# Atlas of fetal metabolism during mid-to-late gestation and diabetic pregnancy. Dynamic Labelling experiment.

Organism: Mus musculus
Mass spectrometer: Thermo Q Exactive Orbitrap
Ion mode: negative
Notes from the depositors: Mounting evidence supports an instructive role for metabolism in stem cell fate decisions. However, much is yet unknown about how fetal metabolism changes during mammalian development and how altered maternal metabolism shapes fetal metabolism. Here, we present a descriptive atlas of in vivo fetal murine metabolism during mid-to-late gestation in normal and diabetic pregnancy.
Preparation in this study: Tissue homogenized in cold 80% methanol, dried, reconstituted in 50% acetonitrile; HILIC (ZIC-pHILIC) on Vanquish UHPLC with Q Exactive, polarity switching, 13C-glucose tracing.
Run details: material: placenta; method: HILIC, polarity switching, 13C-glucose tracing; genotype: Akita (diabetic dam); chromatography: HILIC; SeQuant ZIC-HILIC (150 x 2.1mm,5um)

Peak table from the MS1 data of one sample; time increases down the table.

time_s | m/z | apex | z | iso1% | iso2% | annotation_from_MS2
110 | 478.2922 | 3.5e5 | - | - | - |
110 | 868.5669 | 2.7e5 | 1 | 46 | - |
110 | 107.0487 | 2.4e5 | - | - | - |
113 | 763.5579 | 1.3e6 | 1 | 46 | 11 |
113 | 377.2684 | 1.1e6 | - | - | - |
113 | 229.1545 | 1.1e6 | - | - | - |
113 | 818.5526 | 7.2e5 | 1 | 54 | - |
113 | 165.0394 | 7.1e5 | - | - | - |
113 | 628.3230 | 6.4e5 | - | - | - |
113 | 820.5674 | 4.4e5 | 1 | 44 | 14 |
113 | 846.5835 | 4.4e5 | 1 | 50 | 27 |
113 | 761.5425 | 3.9e5 | 1 | 48 | - |
113 | 417.1540 | 3.8e5 | - | - | - |
116 | 556.3231 | 1.6e7 | 1 | 28 | 6 |
116 | 584.3545 | 9.1e6 | 1 | 29 | 7 |
116 | 409.2344 | 7.0e6 | 1 | 21 | - |
116 | 129.0542 | 4.4e6 | - | - | - |
116 | 437.2657 | 3.1e6 | 1 | 25 | - |
116 | 115.0749 | 3.1e6 | - | - | - |
116 | 580.3232 | 2.8e6 | - | - | - |
116 | 435.2500 | 1.9e6 | - | - | - |
116 | 582.3392 | 1.8e6 | - | - | - |
116 | 604.3232 | 1.5e6 | - | - | - |
116 | 494.3232 | 8.2e5 | - | - | - |
116 | 457.2337 | 5.7e5 | - | - | - |
116 | 463.2815 | 5.1e5 | - | - | - |
116 | 431.2162 | 5.0e5 | - | - | - |
116 | 606.3367 | 2.2e5 | - | - | - |
119 | 407.2786 | 3.9e6 | 1 | 27 | - |
119 | 202.1071 | 1.9e6 | - | - | - |
119 | 247.1111 | 1.3e6 | - | - | - |
119 | 170.1172 | 1.1e6 | - | - | - |
119 | 215.1388 | 6.6e5 | - | - | - |
119 | 345.2056 | 4.6e5 | - | - | - |
119 | 267.1128 | 2.7e5 | - | - | - |
119 | 112.9841 | 2.2e5 | - | - | - |
122 | 172.9900 | 9.2e6 | - | - | - |
122 | 201.1231 | 3.3e6 | - | - | - |
122 | 135.0436 | 2.1e6 | - | - | - |
122 | 172.0965 | 1.3e6 | - | - | - |
125 | 121.0280 | 1.2e7 | 1 | 7 | - |
125 | 186.1122 | 2.1e6 | - | - | - |
125 | 178.0496 | 1.4e6 | - | - | - |
125 | 117.0542 | 1.3e6 | - | - | - |
125 | 187.1074 | 9.7e5 | - | - | - |
125 | 192.0653 | 6.2e5 | - | - | - |
125 | 115.0386 | 4.7e5 | - | - | - |
125 | 162.9589 | 3.2e5 | - | - | - |
125 | 144.0440 | 2.7e5 | - | - | - |
125 | 188.9379 | 2.5e5 | - | - | - |
129 | 228.9306 | 3.6e5 | - | - | - |
138 | 210.0065 | 5.3e5 | 1 | 5 | - |
141 | 194.0115 | 2.6e5 | 1 | 5 | 5 |
148 | 94.9792 | 1.6e6 | - | - | - |
155 | 125.0342 | 2.7e5 | 1 | 5 | - |
158 | 83.0236 | 2.5e5 | - | - | - |
162 | 204.0653 | 4.6e5 | 1 | 12 | - |
175 | 212.0011 | 6.1e6 | 1 | 9 | 4 |
175 | 166.0529 | 3.1e6 | - | - | - |
175 | 87.0073 | 5.7e5 | - | - | - |
182 | 218.1022 | 3.1e6 | 1 | 9 | 1 |
182 | 89.0229 | 8.3e5 | - | - | - |
189 | 166.0166 | 2.1e6 | 1 | 4 | 4 |
189 | 110.9743 | 2.8e5 | - | - | - |
195 | 92.0330 | 5.5e6 | - | - | - |
195 | 181.0492 | 9.6e5 | 1 | 9 | - |
198 | 111.0185 | 1.4e6 | 1 | 4 | - |
202 | 90.0262 | 4.6e6 | - | - | - |
205 | 92.0329 | 2.7e7 | 1 | 0 | - |
205 | 164.0702 | 2.0e6 | - | - | - |
205 | 89.0196 | 9.1e5 | - | - | - |
205 | 103.0386 | 8.6e5 | 1 | 5 | - |
205 | 89.0185 | 3.1e5 | - | - | - |
208 | 89.0229 | 1.7e8 | 1 | 0 | 1 |
208 | 87.0073 | 7.4e5 | 1 | 6 | 20 |
211 | 90.0262 | 7.2e6 | 1 | 14 | 3 |
211 | 186.0442 | 2.7e6 | 1 | 10 | 31 |
211 | 89.0203 | 1.3e6 | - | - | - |
211 | 115.0190 | 2.8e5 | - | - | - |
211 | 89.0137 | 2.6e5 | - | - | - |
215 | 92.0329 | 2.8e7 | 1 | 0 | 1 |
215 | 187.0405 | 1.1e7 | 1 | 8 | 2 |
215 | 190.0506 | 2.8e6 | 1 | 4 | - | C10H8NO3-
215 | 189.0541 | 6.8e5 | - | - | - |
218 | 89.0229 | 1.6e8 | 1 | 0 | 2 |
221 | 204.9120 | 3.3e5 | - | - | - |
221 | 317.1242 | 2.9e5 | 1 | 18 | - |
228 | 152.0009 | 2.3e6 | 1 | 3 | 4 |
231 | 165.0737 | 1.3e6 | - | - | - |
231 | 147.0437 | 1.2e6 | 1 | 9 | 2 |
231 | 112.0502 | 2.3e5 | - | - | - |
237 | 217.0818 | 2.8e5 | 1 | 9 | - |
241 | 111.0186 | 9.2e5 | 1 | 4 | - |
241 | 243.0612 | 2.6e5 | 1 | 10 | - |
244 | 126.9036 | 3.9e5 | - | - | - |
247 | 157.0117 | 2.1e5 | - | - | - |
251 | 135.0298 | 2.2e6 | 1 | 5 | - |
254 | 128.0339 | 2.7e6 | 1 | 4 | - |
254 | 160.0601 | 2.8e5 | - | - | - |
257 | 146.0444 | 1.2e6 | 1 | 6 | - |
